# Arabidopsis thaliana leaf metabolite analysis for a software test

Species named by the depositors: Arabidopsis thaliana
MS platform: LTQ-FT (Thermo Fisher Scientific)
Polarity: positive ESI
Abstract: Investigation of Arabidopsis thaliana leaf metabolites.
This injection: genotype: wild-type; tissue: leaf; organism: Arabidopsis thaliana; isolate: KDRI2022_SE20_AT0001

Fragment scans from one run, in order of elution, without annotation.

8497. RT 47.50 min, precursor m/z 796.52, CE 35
{505.16, 999}; {533.27, 275}; {449.29, 115}; {477.31, 87}

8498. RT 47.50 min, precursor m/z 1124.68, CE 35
{1066.62, 999}; {1065.82, 291}; {1106.63, 251}; {995.61, 86}; {1105.79, 61}; {1038.60, 42}; {1096.67, 38}

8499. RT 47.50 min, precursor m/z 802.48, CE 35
{491.25, 999}; {551.28, 300}; {492.25, 290}; {703.33, 132}; {552.39, 96}; {704.35, 54}; {453.28, 45}; {333.19, 42}; {689.30, 42}

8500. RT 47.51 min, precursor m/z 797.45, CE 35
{505.24, 999}; {533.22, 255}; {506.26, 77}; {449.15, 71}; {477.34, 67}

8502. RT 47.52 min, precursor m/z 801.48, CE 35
{491.20, 999}; {551.19, 355}; {703.31, 126}; {689.40, 54}; {453.17, 49}; {333.27, 48}; {533.26, 34}; {509.43, 34}; {719.33, 31}

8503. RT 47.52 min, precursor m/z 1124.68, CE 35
{1066.63, 999}; {1106.63, 262}; {1065.82, 246}; {995.71, 66}; {1105.78, 44}; {1096.60, 37}; {1038.67, 32}

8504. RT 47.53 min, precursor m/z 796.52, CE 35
{505.20, 999}; {533.33, 246}; {449.17, 105}; {477.29, 87}; {503.18, 59}

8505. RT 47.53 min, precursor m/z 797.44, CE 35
{505.22, 999}; {533.25, 237}; {506.22, 90}; {477.17, 83}; {449.19, 70}

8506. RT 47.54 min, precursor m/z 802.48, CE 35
{491.21, 999}; {551.26, 328}; {492.22, 228}; {703.32, 109}; {552.25, 85}; {453.19, 49}; {704.45, 45}; {689.38, 40}; {509.21, 38}; {533.27, 36}

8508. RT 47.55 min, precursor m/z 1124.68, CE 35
{1066.58, 999}; {1065.57, 393}; {1106.64, 254}; {1105.78, 110}; {995.58, 71}; {994.58, 37}; {1038.58, 35}; {1096.76, 34}

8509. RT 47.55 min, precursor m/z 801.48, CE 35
{491.21, 999}; {551.19, 378}; {703.46, 152}; {453.15, 66}; {533.26, 63}; {509.37, 55}; {689.35, 49}; {523.24, 46}; {333.23, 45}

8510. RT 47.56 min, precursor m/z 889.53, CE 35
{565.24, 999}; {481.28, 38}

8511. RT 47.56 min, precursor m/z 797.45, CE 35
{505.24, 999}; {533.24, 274}; {506.30, 80}; {477.24, 73}; {449.22, 62}

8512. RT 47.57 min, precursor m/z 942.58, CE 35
{882.40, 999}; {527.17, 696}; {881.33, 533}; {528.28, 385}; {631.22, 350}; {663.03, 267}; {860.44, 227}; {664.11, 223}; {632.10, 136}; {559.13, 135}

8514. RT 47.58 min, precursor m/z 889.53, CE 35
{565.24, 999}; {481.22, 37}; {566.23, 31}

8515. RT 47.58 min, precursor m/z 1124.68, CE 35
{1066.56, 999}; {1065.57, 304}; {1106.64, 221}; {1105.76, 83}; {995.49, 63}; {1038.63, 36}

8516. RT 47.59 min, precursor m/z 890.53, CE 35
{566.25, 999}; {565.30, 908}; {481.12, 44}; {482.19, 36}; {806.41, 32}

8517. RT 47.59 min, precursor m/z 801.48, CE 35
{491.23, 999}; {551.23, 302}; {703.38, 127}; {523.25, 117}; {509.25, 100}; {533.36, 81}; {519.26, 68}; {453.39, 45}; {715.43, 39}; {333.20, 38}

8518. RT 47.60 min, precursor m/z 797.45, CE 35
{505.21, 999}; {533.27, 377}; {477.27, 74}; {449.25, 63}; {506.25, 61}; {503.24, 41}

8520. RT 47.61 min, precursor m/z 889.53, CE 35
{565.25, 999}; {481.16, 38}; {805.42, 30}

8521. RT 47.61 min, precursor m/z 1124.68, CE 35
{1066.63, 999}; {1065.81, 309}; {1106.71, 226}; {1106.07, 100}; {995.57, 72}; {1038.57, 44}; {1096.58, 37}

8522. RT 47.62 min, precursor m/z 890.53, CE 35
{565.25, 999}; {566.27, 542}; {481.29, 34}

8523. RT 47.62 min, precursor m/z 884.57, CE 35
{591.24, 999}; {505.20, 861}; {655.32, 669}; {687.36, 554}; {533.22, 513}; {623.42, 411}; {619.28, 395}; {592.21, 368}; {746.46, 272}; {593.10, 230}

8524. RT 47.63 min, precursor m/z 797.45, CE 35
{505.22, 999}; {533.16, 580}; {504.43, 154}; {503.23, 87}; {477.23, 83}; {506.22, 74}; {449.17, 62}; {534.26, 49}

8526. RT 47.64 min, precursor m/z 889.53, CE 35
{565.24, 999}; {481.17, 40}

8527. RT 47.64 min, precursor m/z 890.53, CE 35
{565.25, 999}; {566.23, 788}; {481.24, 44}

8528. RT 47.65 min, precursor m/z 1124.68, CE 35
{1066.65, 999}; {1065.74, 311}; {1106.65, 261}; {995.57, 76}; {1105.65, 51}; {1038.68, 46}; {1096.56, 45}

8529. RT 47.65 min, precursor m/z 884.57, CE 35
{591.25, 999}; {533.29, 833}; {505.20, 721}; {655.39, 650}; {619.31, 503}; {623.31, 467}; {592.24, 383}; {687.30, 358}; {826.42, 315}; {745.31, 227}

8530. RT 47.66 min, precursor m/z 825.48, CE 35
{533.24, 999}

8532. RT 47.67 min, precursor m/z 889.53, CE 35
{565.25, 999}

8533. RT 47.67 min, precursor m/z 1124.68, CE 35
{1066.61, 999}; {1065.64, 620}; {1106.58, 251}; {1105.57, 137}; {995.53, 63}; {994.55, 49}; {1096.71, 38}; {1038.68, 37}

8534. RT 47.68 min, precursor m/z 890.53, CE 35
{566.30, 999}; {565.28, 978}; {806.31, 40}; {481.16, 38}

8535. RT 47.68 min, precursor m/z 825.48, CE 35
{533.27, 999}

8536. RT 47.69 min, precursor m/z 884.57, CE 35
{505.29, 999}; {591.29, 885}; {655.42, 845}; {533.23, 810}; {687.30, 641}; {619.27, 599}; {623.28, 468}; {592.35, 394}; {745.32, 377}; {825.50, 320}

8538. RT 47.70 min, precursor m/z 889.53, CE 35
{565.27, 999}

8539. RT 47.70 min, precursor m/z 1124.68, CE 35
{1066.59, 999}; {1065.55, 453}; {1106.63, 243}; {1105.75, 127}; {995.52, 67}; {1038.63, 54}; {1096.50, 50}; {994.51, 42}

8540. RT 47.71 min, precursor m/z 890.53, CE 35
{566.33, 999}; {565.26, 961}; {806.49, 45}; {481.27, 39}

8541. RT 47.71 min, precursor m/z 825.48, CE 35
{533.22, 999}

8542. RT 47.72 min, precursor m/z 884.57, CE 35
{591.37, 999}; {505.19, 895}; {655.33, 841}; {687.32, 609}; {624.42, 557}; {592.22, 505}; {533.25, 497}; {619.26, 479}; {623.31, 461}; {620.32, 356}

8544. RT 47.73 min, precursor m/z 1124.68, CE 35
{1066.60, 999}; {1065.65, 582}; {1106.61, 247}; {1105.64, 128}; {995.61, 56}; {994.71, 50}; {1038.54, 43}; {1096.73, 42}

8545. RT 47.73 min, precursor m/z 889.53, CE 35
{565.23, 999}

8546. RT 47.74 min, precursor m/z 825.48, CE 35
{533.23, 999}

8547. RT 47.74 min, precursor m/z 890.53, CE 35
{565.28, 999}; {566.26, 940}; {806.48, 37}

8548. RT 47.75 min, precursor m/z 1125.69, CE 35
{1067.64, 999}; {1066.77, 346}; {1107.66, 271}; {996.62, 68}; {1106.87, 57}; {995.44, 43}; {1039.62, 35}; {1097.70, 35}

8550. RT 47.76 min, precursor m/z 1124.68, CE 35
{1066.63, 999}; {1106.55, 280}; {1065.75, 135}; {995.57, 69}; {1096.66, 41}; {1038.63, 33}

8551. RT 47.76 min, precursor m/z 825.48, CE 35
{533.24, 999}; {534.34, 30}

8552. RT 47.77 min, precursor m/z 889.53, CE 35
{565.26, 999}

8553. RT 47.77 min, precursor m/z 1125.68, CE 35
{1066.80, 999}; {1067.66, 978}; {1107.63, 306}; {1106.64, 190}; {1065.96, 135}; {996.57, 73}; {995.58, 66}; {1039.59, 54}; {1097.62, 45}; {1038.50, 37}

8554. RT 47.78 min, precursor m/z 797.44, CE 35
{505.25, 999}; {533.23, 385}; {504.25, 203}; {503.25, 133}; {506.23, 68}; {449.22, 59}; {477.27, 59}; {534.20, 32}

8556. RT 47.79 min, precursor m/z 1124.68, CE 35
{1066.60, 999}; {1065.58, 266}; {1106.58, 257}; {995.66, 74}; {1105.59, 53}; {1038.61, 38}; {1096.58, 35}

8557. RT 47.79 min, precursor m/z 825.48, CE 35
{533.20, 999}

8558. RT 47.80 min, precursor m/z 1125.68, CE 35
{1067.59, 999}; {1066.48, 566}; {1107.66, 240}; {1106.70, 131}; {996.67, 56}; {995.70, 53}; {1039.63, 44}; {1097.65, 32}

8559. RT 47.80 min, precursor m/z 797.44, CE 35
{505.26, 999}; {533.18, 375}; {504.26, 207}; {503.29, 137}; {477.24, 64}; {449.26, 52}; {506.23, 48}; {531.30, 36}

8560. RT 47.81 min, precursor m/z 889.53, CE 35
{565.28, 999}

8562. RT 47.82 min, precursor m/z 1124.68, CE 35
{1066.61, 999}; {1065.67, 352}; {1106.62, 238}; {1105.78, 104}; {995.60, 64}; {1096.60, 46}; {1038.60, 37}

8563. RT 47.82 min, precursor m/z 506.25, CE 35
{489.20, 999}; {488.53, 428}; {342.59, 111}; {381.29, 95}; {373.92, 93}; {448.28, 76}; {477.89, 73}; {350.33, 69}; {490.24, 60}; {167.37, 56}

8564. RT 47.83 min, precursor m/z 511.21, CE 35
{391.12, 999}; {392.19, 108}

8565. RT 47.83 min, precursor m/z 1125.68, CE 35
{1067.60, 999}; {1066.62, 973}; {1107.58, 281}; {1106.53, 212}; {1065.79, 95}; {996.54, 71}; {995.58, 70}; {1039.64, 41}; {1096.52, 41}; {1097.64, 35}

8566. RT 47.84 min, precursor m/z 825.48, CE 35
{533.19, 999}; {534.25, 38}

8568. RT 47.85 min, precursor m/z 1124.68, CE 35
{1066.60, 999}; {1065.56, 279}; {1106.67, 245}; {995.55, 70}; {1105.55, 62}; {994.64, 38}; {1038.63, 36}; {1096.72, 34}

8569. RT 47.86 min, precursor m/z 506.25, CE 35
{488.99, 999}; {449.32, 75}; {294.16, 74}; {487.42, 73}; {365.56, 66}; {285.19, 47}; {258.66, 43}; {254.38, 32}; {392.92, 30}

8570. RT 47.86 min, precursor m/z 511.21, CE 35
{391.15, 999}; {392.20, 90}; {271.19, 43}

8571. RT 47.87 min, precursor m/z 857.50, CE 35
{533.26, 999}; {565.27, 886}; {695.42, 66}; {773.35, 60}; {481.22, 43}; {534.34, 39}; {775.48, 35}

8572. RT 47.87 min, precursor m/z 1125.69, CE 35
{1067.59, 999}; {1066.62, 633}; {1107.61, 277}; {1106.63, 131}; {996.62, 71}; {995.58, 47}; {1039.69, 37}; {1097.67, 37}

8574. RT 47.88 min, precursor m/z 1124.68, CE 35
{1066.64, 999}; {1066.02, 407}; {1106.56, 343}; {995.55, 76}; {1096.70, 46}; {1038.58, 44}

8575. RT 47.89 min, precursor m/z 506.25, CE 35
{488.78, 999}; {478.31, 75}; {316.14, 72}; {299.32, 67}; {492.15, 67}; {289.13, 66}; {368.82, 60}; {464.91, 60}; {491.24, 56}; {395.35, 51}

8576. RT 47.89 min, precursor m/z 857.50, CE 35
{533.24, 999}; {565.23, 948}; {773.44, 62}; {534.14, 36}; {481.28, 33}; {695.55, 31}

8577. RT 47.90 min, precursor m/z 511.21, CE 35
{391.23, 999}; {392.23, 54}

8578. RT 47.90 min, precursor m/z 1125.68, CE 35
{1067.63, 999}; {1066.72, 532}; {1107.64, 293}; {1106.66, 86}; {996.55, 73}; {1065.93, 55}; {1039.70, 46}; {995.38, 44}; {1097.66, 39}

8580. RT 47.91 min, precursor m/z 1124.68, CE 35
{1066.58, 999}; {1065.54, 282}; {1106.65, 236}; {995.54, 80}; {1105.78, 76}; {1038.70, 43}; {1096.61, 34}

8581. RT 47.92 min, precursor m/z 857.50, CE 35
{533.26, 999}; {565.26, 929}; {481.28, 57}; {773.34, 46}; {566.21, 38}; {695.42, 36}; {534.30, 35}

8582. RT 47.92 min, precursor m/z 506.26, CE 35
{489.20, 999}; {488.38, 359}; {457.03, 266}; {338.25, 91}; {381.24, 74}; {349.24, 59}; {398.78, 58}; {460.09, 57}; {473.98, 56}; {277.48, 52}

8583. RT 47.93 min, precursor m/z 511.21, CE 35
{391.14, 999}; {392.23, 97}

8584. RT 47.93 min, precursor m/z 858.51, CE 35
{533.26, 999}; {565.27, 846}; {566.28, 281}; {534.27, 273}; {481.20, 34}; {695.45, 32}; {773.39, 31}

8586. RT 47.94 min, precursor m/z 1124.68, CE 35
{1066.63, 999}; {1065.74, 461}; {1106.59, 254}; {1105.72, 91}; {995.53, 64}; {1038.62, 42}; {1096.59, 40}; {994.54, 36}

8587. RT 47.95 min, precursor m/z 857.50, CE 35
{533.27, 999}; {565.27, 817}; {695.53, 37}; {773.37, 36}; {481.19, 34}

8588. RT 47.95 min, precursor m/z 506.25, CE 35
{488.44, 999}; {456.85, 673}; {489.36, 407}; {457.58, 380}; {365.62, 258}; {243.13, 254}; {475.16, 251}; {405.47, 220}; {478.52, 219}; {271.10, 204}

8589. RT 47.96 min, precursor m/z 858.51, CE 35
{533.21, 999}; {565.26, 918}; {534.22, 338}; {566.30, 316}; {695.43, 37}; {481.18, 36}; {773.40, 35}; {567.35, 33}

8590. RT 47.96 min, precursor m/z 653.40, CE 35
{305.15, 999}; {361.26, 836}; {371.27, 309}; {315.24, 196}; {583.24, 127}; {333.26, 82}; {527.31, 50}; {389.23, 43}; {621.23, 31}

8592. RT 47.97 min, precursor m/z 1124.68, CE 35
{1066.64, 999}; {1106.56, 264}; {1065.75, 115}; {995.64, 80}; {1096.62, 44}; {1038.58, 38}

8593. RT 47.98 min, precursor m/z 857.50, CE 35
{533.26, 999}; {565.23, 900}; {773.41, 60}; {481.09, 49}; {695.47, 35}; {566.33, 34}; {534.24, 32}

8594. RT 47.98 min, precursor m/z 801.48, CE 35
{491.22, 999}; {551.21, 455}; {333.28, 97}; {492.28, 63}; {523.26, 43}

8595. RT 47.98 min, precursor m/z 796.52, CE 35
{505.18, 999}; {533.32, 637}; {503.23, 215}; {477.17, 106}; {504.24, 79}; {449.27, 76}; {491.34, 69}; {599.39, 56}; {736.41, 42}; {581.36, 37}

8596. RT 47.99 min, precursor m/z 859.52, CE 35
{533.24, 999}; {567.28, 478}; {566.30, 224}; {534.24, 213}; {565.25, 127}; {535.33, 54}

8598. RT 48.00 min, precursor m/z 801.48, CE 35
{491.27, 999}; {551.15, 497}; {333.16, 135}; {492.29, 56}; {523.29, 48}; {731.32, 46}; {639.41, 31}

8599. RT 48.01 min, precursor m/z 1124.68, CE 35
{1066.61, 999}; {1065.62, 466}; {1106.58, 212}; {1105.58, 103}; {995.66, 62}; {1038.65, 36}; {994.60, 35}; {1096.71, 35}

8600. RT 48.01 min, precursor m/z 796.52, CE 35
{505.19, 999}; {533.31, 565}; {503.24, 144}; {491.29, 90}; {599.37, 53}; {449.15, 52}; {477.21, 38}; {760.33, 37}; {581.32, 35}; {653.33, 33}

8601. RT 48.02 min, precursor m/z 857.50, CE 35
{533.22, 999}; {565.30, 948}; {695.41, 51}; {773.26, 45}; {566.26, 42}; {481.19, 38}

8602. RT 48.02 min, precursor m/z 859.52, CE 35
{533.29, 999}; {567.29, 567}; {534.25, 180}; {566.31, 162}; {565.31, 88}; {535.31, 40}; {801.45, 35}

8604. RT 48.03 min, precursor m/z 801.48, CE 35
{491.23, 999}; {551.20, 452}; {333.19, 95}; {731.36, 44}; {492.28, 43}; {639.32, 34}

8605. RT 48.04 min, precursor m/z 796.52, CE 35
{505.18, 999}; {533.30, 461}; {599.16, 168}; {503.26, 116}; {581.36, 91}; {760.48, 82}; {491.28, 80}; {736.35, 54}; {761.21, 51}; {477.23, 49}

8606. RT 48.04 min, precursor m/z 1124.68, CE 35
{1066.64, 999}; {1065.79, 345}; {1106.65, 274}; {995.59, 81}; {1038.57, 48}; {1105.82, 46}; {1096.57, 45}

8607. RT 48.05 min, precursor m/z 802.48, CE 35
{491.26, 999}; {551.21, 406}; {492.23, 260}; {552.29, 131}; {333.20, 102}; {731.28, 35}

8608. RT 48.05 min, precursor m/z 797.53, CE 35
{505.17, 999}; {533.18, 490}; {491.22, 100}; {506.30, 66}; {534.19, 38}

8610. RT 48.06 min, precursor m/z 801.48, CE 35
{491.24, 999}; {551.27, 416}; {333.23, 117}; {731.35, 66}; {492.31, 35}

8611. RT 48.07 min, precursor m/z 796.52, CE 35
{505.20, 999}; {533.27, 434}; {599.23, 257}; {581.31, 184}; {503.22, 129}; {743.28, 107}; {760.75, 98}; {449.17, 73}; {616.88, 59}; {477.29, 40}

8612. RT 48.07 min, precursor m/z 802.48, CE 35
{491.24, 999}; {492.24, 400}; {551.25, 389}; {552.32, 171}; {333.23, 124}; {731.34, 34}

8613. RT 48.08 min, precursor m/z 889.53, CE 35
{565.25, 999}; {481.25, 64}; {805.40, 62}

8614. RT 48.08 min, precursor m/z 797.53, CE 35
{505.20, 999}; {533.28, 490}; {506.27, 75}; {491.32, 55}; {534.25, 49}; {449.27, 41}

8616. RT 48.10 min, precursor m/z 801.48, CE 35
{491.26, 999}; {551.27, 470}; {333.19, 84}; {731.29, 53}; {492.24, 33}

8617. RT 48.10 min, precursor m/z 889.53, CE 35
{565.26, 999}; {481.16, 67}; {805.46, 60}

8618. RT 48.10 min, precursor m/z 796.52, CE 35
{505.27, 999}; {533.33, 440}; {599.32, 382}; {581.36, 175}; {743.20, 122}; {761.07, 108}; {503.11, 70}; {449.38, 53}; {760.35, 51}; {477.28, 50}

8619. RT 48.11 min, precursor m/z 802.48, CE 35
{491.22, 999}; {492.20, 549}; {551.29, 395}; {552.30, 219}; {333.18, 112}; {732.39, 42}; {334.17, 38}

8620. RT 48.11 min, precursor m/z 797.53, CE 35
{505.23, 999}; {533.28, 404}; {506.35, 69}; {534.28, 45}; {761.96, 32}; {449.18, 31}; {491.23, 31}; {477.26, 30}

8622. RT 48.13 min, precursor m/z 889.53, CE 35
{565.30, 999}; {481.26, 57}; {805.37, 54}

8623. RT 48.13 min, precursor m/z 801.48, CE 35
{491.20, 999}; {551.20, 466}; {333.22, 117}; {731.36, 42}

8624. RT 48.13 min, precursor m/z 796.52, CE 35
{505.18, 999}; {533.29, 309}; {599.21, 194}; {581.30, 93}; {449.26, 77}; {743.42, 58}; {760.76, 56}; {477.31, 49}

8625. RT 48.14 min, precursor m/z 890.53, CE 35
{566.25, 999}; {565.28, 995}; {806.38, 79}; {481.23, 77}; {482.30, 44}

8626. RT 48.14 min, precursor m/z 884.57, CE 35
{623.26, 999}; {655.43, 761}; {687.39, 220}; {641.29, 138}; {673.28, 108}; {381.33, 59}; {640.64, 49}; {349.16, 47}; {624.39, 44}; {654.81, 37}

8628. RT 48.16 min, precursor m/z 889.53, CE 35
{565.24, 999}; {481.25, 46}; {805.44, 43}

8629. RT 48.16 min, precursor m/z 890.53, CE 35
{565.26, 999}; {566.30, 605}; {481.20, 61}; {806.39, 45}; {805.30, 34}

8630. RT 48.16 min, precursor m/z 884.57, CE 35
{623.30, 999}; {655.33, 873}; {687.36, 298}; {641.11, 179}; {673.22, 98}; {381.28, 65}; {349.23, 39}; {624.46, 32}

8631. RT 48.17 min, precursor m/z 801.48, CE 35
{491.25, 999}; {551.26, 423}; {333.28, 98}; {731.47, 48}; {492.31, 40}

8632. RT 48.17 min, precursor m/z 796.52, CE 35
{505.26, 999}; {533.17, 403}; {599.24, 81}; {477.28, 73}; {449.18, 56}; {737.18, 44}; {581.32, 41}

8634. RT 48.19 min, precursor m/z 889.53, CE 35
{565.20, 999}; {481.21, 59}; {805.42, 51}

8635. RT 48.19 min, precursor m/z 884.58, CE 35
{623.28, 999}; {655.38, 804}; {687.34, 218}; {641.22, 179}; {673.32, 105}; {381.18, 76}; {624.39, 44}; {275.19, 41}; {349.33, 33}

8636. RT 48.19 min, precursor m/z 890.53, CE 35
{565.26, 999}; {566.27, 950}; {806.38, 69}; {481.21, 67}; {482.22, 53}

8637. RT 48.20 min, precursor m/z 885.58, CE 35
{624.30, 999}; {656.32, 945}; {655.29, 529}; {623.31, 505}; {688.42, 345}; {642.14, 205}; {687.39, 131}; {674.34, 118}; {505.15, 114}; {593.39, 93}
